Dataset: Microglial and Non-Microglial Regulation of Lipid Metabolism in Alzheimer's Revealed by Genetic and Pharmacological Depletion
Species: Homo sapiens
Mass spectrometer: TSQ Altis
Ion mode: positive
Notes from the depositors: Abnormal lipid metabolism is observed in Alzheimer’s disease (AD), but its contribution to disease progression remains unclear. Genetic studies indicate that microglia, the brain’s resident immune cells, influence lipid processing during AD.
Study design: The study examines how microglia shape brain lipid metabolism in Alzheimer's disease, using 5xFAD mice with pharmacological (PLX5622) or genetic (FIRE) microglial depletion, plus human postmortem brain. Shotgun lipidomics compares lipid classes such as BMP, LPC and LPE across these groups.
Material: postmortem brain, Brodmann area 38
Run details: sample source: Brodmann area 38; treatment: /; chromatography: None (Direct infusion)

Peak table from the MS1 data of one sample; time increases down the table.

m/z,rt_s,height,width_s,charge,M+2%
943.9,47,3.9e5,277,-,-
747.9,47,3.6e5,7,-,-
689.0,47,3.3e5,15,-,-
718.5,47,3.2e5,36,-,-
732.7,47,3.2e5,8,-,-
869.5,47,3.2e5,271,-,-
597.3,47,2.9e5,11,-,-
868.9,47,2.9e5,12,-,-
828.8,48,2.8e5,15,-,-
711.4,49,5.4e5,317,-,-
722.7,49,5.1e5,8,-,-
853.6,49,4.2e5,303,-,-
599.4,49,3.3e5,24,-,-
634.1,49,2.9e5,8,-,-
772.3,50,5.2e5,13,-,-
913.6,50,5.0e5,18,-,-
778.3,50,4.6e5,8,-,-
732.0,50,3.4e5,268,-,-
662.0,50,3.1e5,261,-,-
881.6,50,2.9e5,287,-,-
823.6,51,5.6e5,256,-,-
824.6,51,5.1e5,13,-,-
807.1,51,3.8e5,8,-,-
622.4,51,3.3e5,282,-,-
750.5,52,5.5e5,32,-,-
915.2,52,4.0e5,13,-,-
598.9,52,3.6e5,34,-,-
868.5,52,3.1e5,281,-,-
618.2,52,3.1e5,301,-,-
659.7,52,3.0e5,6,-,-
944.6,52,3.0e5,13,-,-
967.6,52,2.9e5,288,-,-
562.7,52,2.9e5,13,-,-
641.4,53,4.8e5,11,-,-
640.7,53,4.6e5,5,-,-
632.0,53,3.7e5,255,-,-
928.7,53,3.3e5,275,-,-
657.8,53,3.2e5,266,-,-
573.5,53,3.2e5,24,-,-
626.8,53,3.1e5,31,-,-
595.6,53,2.9e5,15,-,-
629.6,54,4.9e5,278,-,-
872.0,54,4.6e5,255,-,-
873.4,54,4.3e5,271,-,-
647.4,54,4.1e5,25,-,-
653.7,54,3.7e5,258,-,-
676.6,54,3.1e5,8,-,-
973.8,54,3.0e5,274,-,-
659.0,54,2.9e5,256,-,-
846.3,54,2.9e5,7,-,-
744.5,55,4.7e5,266,-,-
655.1,55,4.2e5,264,1,-
750.1,55,4.0e5,12,-,-
826.2,55,3.3e5,277,-,-
940.8,55,2.9e5,31,-,-
717.6,55,2.9e5,279,-,-
749.0,56,4.1e5,290,-,-
959.7,56,3.8e5,250,-,-
630.7,56,3.6e5,5,-,-
594.8,56,3.4e5,5,-,-
721.6,56,3.2e5,274,-,-
715.9,57,3.4e5,9,-,-
612.1,57,3.4e5,259,-,-
706.2,57,3.0e5,247,-,-
867.5,58,5.7e5,250,-,-
580.3,58,3.9e5,4,-,-
572.3,58,3.2e5,11,-,-
644.7,58,3.0e5,10,-,-
606.4,59,4.3e5,277,-,-
854.1,59,3.2e5,243,-,-
536.4,59,3.1e5,7,-,-
687.6,59,3.0e5,276,-,-
636.0,59,3.0e5,247,-,-
903.7,59,3.0e5,323,-,-
587.2,59,2.9e5,36,-,-
808.7,60,5.8e5,251,-,-
605.0,60,4.9e5,256,-,-
692.0,60,4.8e5,246,-,-
668.4,60,3.3e5,260,-,-
670.6,301,6.0e5,244,-,-
830.5,302,4.9e5,246,-,-
626.5,302,3.9e5,287,-,-
698.9,302,3.4e5,246,-,-
690.6,302,3.1e5,282,-,-
743.2,303,3.2e5,248,-,-
859.6,303,3.0e5,272,-,-
621.4,304,4.7e5,269,-,-
748.0,304,4.1e5,250,-,-
616.7,304,3.9e5,271,-,-
640.0,304,3.4e5,261,-,-
641.6,304,3.2e5,262,-,-
713.7,305,6.3e5,254,-,-
723.8,305,4.7e5,248,-,-
890.6,305,3.8e5,297,-,-
640.3,305,3.5e5,296,-,-
623.2,305,3.5e5,279,-,-
897.0,305,3.4e5,245,-,-
986.1,305,2.9e5,290,-,-
903.4,305,2.8e5,11,-,-
726.0,305,4.3e5,5,-,-
715.5,305,4.0e5,290,-,-
703.1,305,3.5e5,2,-,-
661.5,305,3.4e5,275,-,-
644.4,305,3.3e5,262,-,-
663.3,305,3.0e5,288,-,-
667.1,306,3.3e5,30,-,-
705.4,306,3.3e5,268,-,-
642.1,306,3.2e5,256,-,-
615.0,306,3.1e5,266,-,-
728.4,306,3.0e5,8,-,-
729.5,306,3.0e5,289,-,-
631.5,307,6.7e5,305,-,-
750.5,307,5.1e5,280,-,-
704.6,307,4.5e5,299,-,-
699.3,307,4.3e5,293,-,-
630.1,307,4.0e5,275,-,-
927.9,307,3.5e5,21,-,-
698.2,307,3.2e5,280,-,-
678.8,307,3.0e5,10,-,-
665.6,307,3.0e5,249,-,-
955.6,307,2.9e5,272,-,-
862.6,308,6.1e5,6,1,-
704.1,308,4.2e5,14,-,-
844.5,308,4.1e5,8,-,-
806.3,308,4.0e5,3,-,-
715.0,308,3.3e5,273,-,-
633.1,308,3.2e5,253,-,-
861.3,308,3.1e5,7,-,-
943.4,308,2.9e5,14,-,-
840.8,309,4.6e5,253,-,-
689.4,309,4.1e5,271,-,-
630.7,309,3.2e5,11,-,-
609.4,309,6.1e5,9,1,-
611.4,309,4.0e5,2,-,-
612.4,309,4.0e5,31,-,-
884.5,309,3.6e5,30,-,-
957.2,309,2.9e5,273,-,-
993.6,309,2.9e5,291,-,-
750.2,310,3.7e5,10,-,-
650.2,310,3.7e5,10,-,-
688.6,310,3.6e5,15,-,-
605.1,310,3.6e5,34,-,-
638.5,310,3.4e5,266,-,-
830.1,310,3.3e5,6,-,-
724.7,311,5.7e5,10,-,-
837.0,311,3.4e5,5,-,-
603.5,311,3.2e5,271,-,-
721.0,311,3.0e5,265,-,-
824.2,311,2.9e5,9,-,-
777.1,312,5.3e5,6,-,-
691.3,312,4.5e5,263,-,-
620.9,312,4.4e5,18,-,-
642.9,312,4.0e5,283,-,-
745.0,312,3.3e5,258,-,-
915.4,312,3.2e5,5,1,-
616.2,312,3.1e5,14,-,-
855.1,312,3.0e5,4,-,-
676.4,313,4.1e5,7,-,-
842.9,313,3.5e5,22,-,-
611.9,313,3.4e5,18,-,-
904.7,313,3.4e5,12,-,-
876.6,313,3.2e5,285,-,-
717.2,313,3.1e5,14,-,-
913.8,313,5.5e5,30,-,-
664.8,313,4.9e5,16,-,-
631.0,313,4.9e5,13,-,-
718.7,313,4.1e5,10,-,-
646.7,313,3.8e5,15,-,-
686.3,313,3.7e5,260,-,-
678.0,313,3.2e5,48,-,-
780.3,314,1.1e6,6,-,-
669.1,314,7.2e5,5,-,-
625.3,314,4.8e5,303,-,-
722.7,314,4.6e5,14,-,-
671.2,314,4.2e5,6,-,-
627.1,314,4.1e5,259,-,-
663.7,314,3.6e5,281,-,-
606.7,314,3.2e5,7,-,-
655.4,315,4.6e5,11,-,-
622.8,315,4.0e5,264,-,-
826.6,315,3.8e5,6,-,-
698.6,315,3.8e5,12,-,-
728.7,315,3.5e5,279,-,-
685.4,315,3.1e5,279,-,-
730.7,316,5.0e5,29,-,-
828.6,316,4.0e5,33,-,-
629.4,316,3.8e5,30,-,-
604.9,316,3.1e5,5,-,-
659.3,316,3.0e5,10,-,-
879.1,316,2.9e5,26,-,-
851.6,317,3.8e5,323,-,-
934.7,317,3.6e5,13,-,-
841.1,317,2.9e5,6,-,-
874.1,317,2.9e5,25,-,-
830.0,317,3.6e5,4,-,-
865.6,317,3.2e5,273,-,-
966.7,317,3.0e5,19,-,-
642.3,317,2.9e5,5,-,-
713.6,318,9.1e5,10,1,-
822.7,318,4.5e5,18,-,-
